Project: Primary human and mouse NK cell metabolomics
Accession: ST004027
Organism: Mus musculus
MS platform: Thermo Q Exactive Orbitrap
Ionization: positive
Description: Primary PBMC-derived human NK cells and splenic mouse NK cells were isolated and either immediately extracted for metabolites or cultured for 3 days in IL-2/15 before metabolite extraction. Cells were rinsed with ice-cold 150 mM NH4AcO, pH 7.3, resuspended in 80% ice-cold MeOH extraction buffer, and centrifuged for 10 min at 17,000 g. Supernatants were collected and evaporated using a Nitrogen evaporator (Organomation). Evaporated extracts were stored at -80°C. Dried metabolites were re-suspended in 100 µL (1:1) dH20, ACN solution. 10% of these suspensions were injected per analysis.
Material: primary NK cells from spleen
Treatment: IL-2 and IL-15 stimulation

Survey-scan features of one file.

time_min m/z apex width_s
9.86 257.164 2.1e3 75
9.86 250.025 1.9e3 23
9.86 308.170 1.9e3 82
9.86 135.081 1.8e3 25
9.86 110.060 1.8e3 25
9.86 211.097 1.6e3 15
9.86 429.040 1.6e3 15
9.86 338.217 1.5e3 13
9.90 164.008 3.7e3 23
9.90 165.071 2.2e3 45
9.90 148.097 2.1e3 32
9.90 114.111 1.8e3 43
9.90 225.112 1.8e3 85
9.90 214.180 1.3e3 15
9.94 220.004 1.8e3 13
9.94 150.128 1.6e3 27
9.99 262.144 2.3e3 55
9.99 128.107 2.0e3 85
9.99 227.175 1.6e3 50
10.03 226.107 2.0e3 35
10.03 302.160 1.7e3 25
10.03 183.098 1.5e3 80
10.07 264.181 2.6e3 124
10.07 165.128 1.8e3 65
10.07 132.066 1.7e3 10
10.07 109.076 1.6e3 18
10.07 150.076 1.6e3 23
10.11 287.222 2.0e3 57
10.11 170.089 1.7e3 42
10.11 290.269 1.6e3 30
10.11 247.097 1.5e3 10
10.11 195.088 1.5e3 70
10.11 250.128 1.4e3 27
10.15 269.175 2.6e3 107
10.15 151.148 2.1e3 47
10.15 208.134 2.0e3 47
10.15 210.149 1.9e3 37
10.15 161.096 1.9e3 30
10.15 197.129 1.9e3 45
10.15 186.185 1.8e3 27
10.19 248.186 1.6e3 12
10.19 129.103 1.5e3 57
10.24 134.118 5.6e3 27
10.24 243.134 2.0e3 33
10.24 223.169 2.0e3 38
10.24 170.081 1.7e3 20
10.24 167.082 1.6e3 25
10.24 141.114 1.6e3 34
10.24 212.033 1.6e3 28
10.24 291.068 1.5e3 12
10.27 96.048 2.0e3 67
10.27 244.133 1.7e3 28
10.27 227.164 1.7e3 40
10.27 300.217 1.4e3 20
10.27 187.181 1.4e3 20
10.32 429.279 2.4e3 18
10.32 179.154 1.6e3 12
10.32 142.052 1.6e3 25
10.32 236.149 1.4e3 13
10.36 203.151 2.7e3 15
10.36 148.097 2.1e3 10
10.36 336.180 2.0e3 22
10.36 213.216 2.0e3 37
10.40 260.222 2.0e3 15
10.40 213.131 1.7e3 80
10.40 384.221 1.5e3 22
10.44 120.048 1.6e3 37
10.44 209.158 1.5e3 20
10.48 150.121 2.3e3 232
10.48 133.101 2.1e3 117
10.48 210.149 1.9e3 25
10.48 186.222 1.9e3 52
10.48 158.097 1.6e3 107
10.48 240.123 1.4e3 32
10.52 209.129 2.0e3 47
10.52 121.089 1.9e3 17
10.52 255.123 1.8e3 50
10.52 217.155 1.7e3 32
10.56 261.160 2.2e3 82
10.56 167.034 2.1e3 107
10.56 214.107 1.7e3 30
10.56 198.144 1.3e3 27
10.56 215.103 1.2e3 20
10.60 584.089 3.1e3 12
10.60 187.133 2.2e3 82
10.60 188.092 2.2e3 52
10.60 131.118 1.7e3 65
10.60 165.022 1.6e3 75
10.60 267.159 1.6e3 45
10.65 186.016 4.0e3 20
10.65 244.202 2.6e3 87
10.65 240.160 1.9e3 67
10.65 283.154 1.7e3 28
10.69 164.136 3.1e3 187
10.69 137.133 2.2e3 152
10.69 259.190 2.0e3 23
10.69 116.082 1.8e3 60
10.69 225.123 1.5e3 32
10.69 192.123 1.5e3 13
10.69 338.341 1.4e3 15
10.69 208.134 1.4e3 28
10.69 160.133 1.4e3 35
10.73 158.173 2.6e3 55
10.73 140.118 1.6e3 25
10.73 260.222 1.5e3 21
10.77 162.113 2.5e3 117
10.77 212.033 2.0e3 55
10.77 264.144 1.8e3 25
10.77 322.222 1.7e3 25
10.77 336.147 1.6e3 18
10.77 223.169 1.6e3 27
10.82 86.097 2.3e3 50
10.82 243.134 1.6e3 10
10.86 201.160 3.8e3 28
10.86 422.036 2.1e3 13
10.86 280.175 1.9e3 40
10.86 538.163 1.9e3 50
10.86 127.112 1.8e3 70
10.86 250.025 1.8e3 75
10.86 304.212 1.8e3 18
10.86 133.097 1.4e3 17
10.90 288.144 2.1e3 157
10.90 170.081 2.0e3 40
10.90 212.078 1.6e3 23
10.90 131.082 1.5e3 32
10.94 225.185 1.7e3 48
10.94 110.061 1.5e3 22
10.98 141.051 1.3e4 851
10.98 316.212 1.8e3 48
10.98 149.096 1.8e3 65
11.02 157.029 2.2e3 25
11.02 96.048 1.9e3 80
11.02 344.207 1.6e3 30
11.06 193.144 2.3e3 90
11.06 168.113 1.8e3 62
11.06 150.076 1.8e3 30
11.06 221.074 1.8e3 40
11.06 198.154 1.3e3 14
11.10 89.108 2.1e3 149
11.10 153.128 1.8e3 75
11.10 192.131 1.8e3 32
11.10 248.186 1.7e3 42
11.10 376.233 1.7e3 22
11.10 129.066 1.6e3 32
11.10 140.021 1.5e3 35
11.10 251.201 1.5e3 30
11.10 684.202 1.5e3 30
11.10 260.186 1.3e3 22
11.14 189.160 3.3e3 22
11.14 256.059 2.6e3 144
11.14 152.047 2.0e3 35
11.14 209.165 1.9e3 92
11.14 149.060 1.9e3 62
11.14 227.175 1.8e3 70
11.14 149.133 1.4e3 20
11.14 197.165 1.1e3 22
11.18 508.003 3.2e3 53
11.18 150.128 2.1e3 119
11.18 211.108 1.8e3 40
11.18 121.089 1.4e3 19
11.18 170.089 1.4e3 15
11.23 154.990 2.2e3 162
11.23 340.081 1.9e3 19
11.23 160.133 1.8e3 17
11.23 255.232 1.6e3 12
11.27 123.092 1.6e3 13
11.27 274.057 1.6e3 47
11.31 223.133 2.8e3 142
11.31 259.190 2.1e3 63
11.31 75.094 2.0e3 13
11.31 249.123 1.9e3 58
11.31 348.201 1.4e3 40
11.31 200.165 1.4e3 28
11.35 613.159 3.4e3 10
11.35 257.164 1.9e3 53
11.35 186.222 1.6e3 17
11.40 214.107 1.7e3 49
11.40 183.098 1.4e3 50
11.44 223.144 2.6e3 172
11.44 269.247 2.4e3 77
11.44 270.148 1.7e3 90
11.44 290.269 1.7e3 65
11.44 165.128 1.5e3 33
11.48 160.076 2.8e3 40
11.48 135.117 2.2e3 113
11.48 260.222 1.7e3 25
11.48 277.155 1.7e3 38
11.48 110.060 1.7e3 35
11.48 187.181 1.5e3 28
11.51 245.138 2.4e3 236
11.51 196.097 2.3e3 12
11.51 227.164 2.1e3 82
11.51 261.160 2.0e3 65
11.51 177.091 1.8e3 53
11.51 241.180 1.6e3 44
11.51 129.103 1.5e3 60
11.51 294.191 1.4e3 12
11.51 163.087 1.3e3 13
11.56 133.097 7.3e3 22
11.56 161.129 2.3e3 38
11.56 214.180 2.2e3 22
11.56 271.154 1.9e3 35
11.56 322.222 1.8e3 30
11.56 284.149 1.5e3 48
11.56 214.127 1.3e3 20
11.65 612.182 2.6e3 147
11.65 162.113 1.7e3 25
11.65 354.212 1.5e3 15
11.68 164.921 2.2e3 15
11.68 80.025 2.0e3 160
11.68 243.134 1.4e3 12
11.73 142.939 3.7e3 15
11.73 183.965 1.9e3 15
11.73 244.024 1.7e3 15
11.73 295.190 1.6e3 50
11.77 223.133 2.2e3 20
11.77 211.144 1.9e3 95
11.77 225.112 1.9e3 33
11.77 163.112 1.6e3 38
11.77 165.071 1.4e3 35
11.81 165.068 3.6e3 133
11.81 362.217 1.7e3 27
11.85 174.149 1.9e3 57
11.85 162.128 1.9e3 95
11.85 198.001 1.9e3 15
11.85 211.097 1.7e3 62
11.85 137.071 1.6e3 13
11.85 172.976 1.4e3 30
11.85 322.186 1.3e3 27
11.90 213.131 1.7e3 15
11.94 260.222 1.8e3 28
11.94 444.031 1.7e3 23
11.94 129.066 1.6e3 42
11.98 74.099 3.1e3 10
11.98 210.149 2.2e3 142
11.98 300.181 1.9e3 28
12.06 125.108 2.4e3 35
12.06 258.206 2.3e3 115
12.06 166.123 1.8e3 100
12.10 212.080 3.4e3 60
12.10 144.081 2.0e3 52
12.10 209.158 1.8e3 48
12.10 121.088 1.7e3 13
12.10 161.096 1.7e3 30
12.10 120.048 1.6e3 38
12.14 213.216 2.2e3 48
12.14 95.025 1.9e3 95
12.14 212.112 1.9e3 75
12.14 148.097 1.9e3 70
12.14 137.984 1.9e3 98
12.14 170.089 1.8e3 80
12.14 241.180 1.5e3 22
12.18 150.076 2.0e3 123
12.18 401.247 2.0e3 47
12.18 388.342 1.7e3 22
12.18 78.956 1.6e3 13
12.23 274.201 2.6e3 267
12.23 348.238 2.2e3 38
12.23 225.112 2.1e3 18
12.27 257.164 2.4e3 75
12.27 291.069 2.0e3 27
12.27 217.155 1.9e3 45
12.27 251.128 1.9e3 30
12.27 359.205 1.8e3 50
12.31 229.107 2.1e3 173
12.31 227.175 1.7e3 52
12.35 124.041 6.7e3 443
12.35 177.055 2.3e3 152
12.35 326.196 2.0e3 142
12.35 214.180 1.9e3 30
12.35 334.222 1.8e3 35
12.35 223.169 1.8e3 60
12.35 110.060 1.7e3 37
12.35 86.061 1.7e3 50
12.35 353.207 1.5e3 58
12.35 274.057 1.4e3 15
12.35 198.144 1.3e3 30
12.40 243.149 2.6e3 85
12.40 248.149 2.6e3 209
12.40 316.212 2.3e3 85
12.40 215.103 2.3e3 32
12.40 209.165 2.2e3 120
12.40 89.108 2.1e3 53
12.40 177.128 2.1e3 123
12.40 264.144 2.0e3 85
12.40 125.060 2.0e3 170
12.40 336.180 1.9e3 57
12.40 123.092 1.7e3 38
12.40 538.163 1.7e3 53
12.40 226.180 1.6e3 35
12.40 186.185 1.6e3 33
12.44 212.087 9.1e3 102
12.44 217.180 2.3e3 250
12.44 331.174 2.3e3 88
12.48 152.047 2.4e3 95
12.48 269.175 2.3e3 80
12.48 162.128 2.1e3 50
12.48 129.103 2.1e3 43
12.48 213.131 1.6e3 40
12.48 354.212 1.6e3 30
12.48 142.052 1.4e3 20
12.52 272.258 2.5e3 15
12.52 165.128 2.3e3 63
12.52 251.201 2.3e3 28
12.52 300.181 2.1e3 133
12.52 138.028 1.6e3 20
12.57 147.113 8.5e3 23
12.57 269.247 2.0e3 65
12.57 336.147 1.9e3 27
12.57 133.101 1.8e3 23
12.57 186.222 1.6e3 53
12.60 264.181 2.6e3 275
12.60 284.149 2.0e3 72
12.65 85.077 2.9e3 260
12.65 267.159 2.4e3 162
12.65 209.158 2.0e3 25
12.65 139.050 1.9e3 22
12.65 107.086 1.6e3 25
12.69 212.207 2.8e3 75
12.69 229.180 1.8e3 30
12.69 290.269 1.7e3 40
12.69 99.092 1.6e3 15
12.69 212.033 1.6e3 22
12.69 275.149 1.5e3 53
12.69 255.123 1.4e3 15
12.73 277.155 1.9e3 28
12.73 238.144 1.8e3 65
12.73 183.113 1.4e3 33
12.73 221.074 1.4e3 35
12.77 254.139 3.0e3 80
12.77 211.169 2.4e3 145
12.77 183.098 1.7e3 55
12.77 142.097 1.7e3 17
12.81 236.113 1.8e3 20
12.81 250.025 1.8e3 15
12.81 167.082 1.7e3 45
12.85 244.191 2.1e3 152
12.85 201.149 1.7e3 43
12.85 116.082 1.5e3 23
12.90 130.098 1.8e3 15
12.94 220.154 1.9e3 25
12.94 328.202 1.7e3 15
12.98 157.029 2.5e3 95
12.98 197.101 2.4e3 23
12.98 163.076 1.7e3 48
12.98 284.186 1.7e3 25
12.98 144.081 1.6e3 13
13.02 219.109 7.3e3 25
13.02 176.116 3.6e3 20
13.02 262.144 2.7e3 152
13.02 168.044 1.9e3 15
13.06 346.222 2.8e3 223
13.06 86.061 1.7e3 38
13.10 164.136 2.9e3 631
13.15 135.077 1.4e4 503
13.15 200.184 3.3e3 225
13.15 195.088 3.0e3 302
13.15 91.055 2.9e3 27
13.15 128.071 2.7e3 337
13.15 144.102 2.7e3 70
13.15 221.074 2.6e3 43
13.15 167.034 2.6e3 168
13.15 95.086 2.3e3 50
13.15 240.123 2.3e3 90
13.15 185.165 2.3e3 78
13.15 300.202 2.2e3 160
13.15 151.148 2.2e3 150
13.15 684.202 2.1e3 43
13.15 295.191 2.1e3 30
13.15 121.089 1.9e3 17
13.15 302.160 1.8e3 18
13.15 174.149 1.8e3 38
13.19 82.014 3.2e3 448
13.19 284.197 2.7e3 260
13.19 139.050 2.6e3 30
13.19 288.144 2.4e3 68
13.19 612.182 2.4e3 138
13.19 271.227 2.3e3 30
13.19 362.217 2.0e3 32
13.23 244.202 2.9e3 190
13.23 221.154 2.2e3 30
13.23 234.170 1.8e3 27
13.27 196.097 2.9e3 376
13.27 316.175 2.8e3 324
13.27 227.175 2.4e3 25
13.27 243.149 2.4e3 60
13.27 137.133 2.1e3 123
13.27 211.144 2.1e3 83
13.27 227.164 1.9e3 20
13.27 259.190 1.9e3 62
13.27 251.128 1.8e3 42
13.27 186.120 1.5e3 20
13.32 121.102 3.0e3 506
13.32 286.165 2.7e3 105
13.32 359.205 2.7e3 53
13.32 308.170 2.7e3 77
13.32 209.129 2.5e3 68
13.32 284.149 2.5e3 140
13.32 159.158 2.3e3 57
13.32 214.108 2.3e3 225
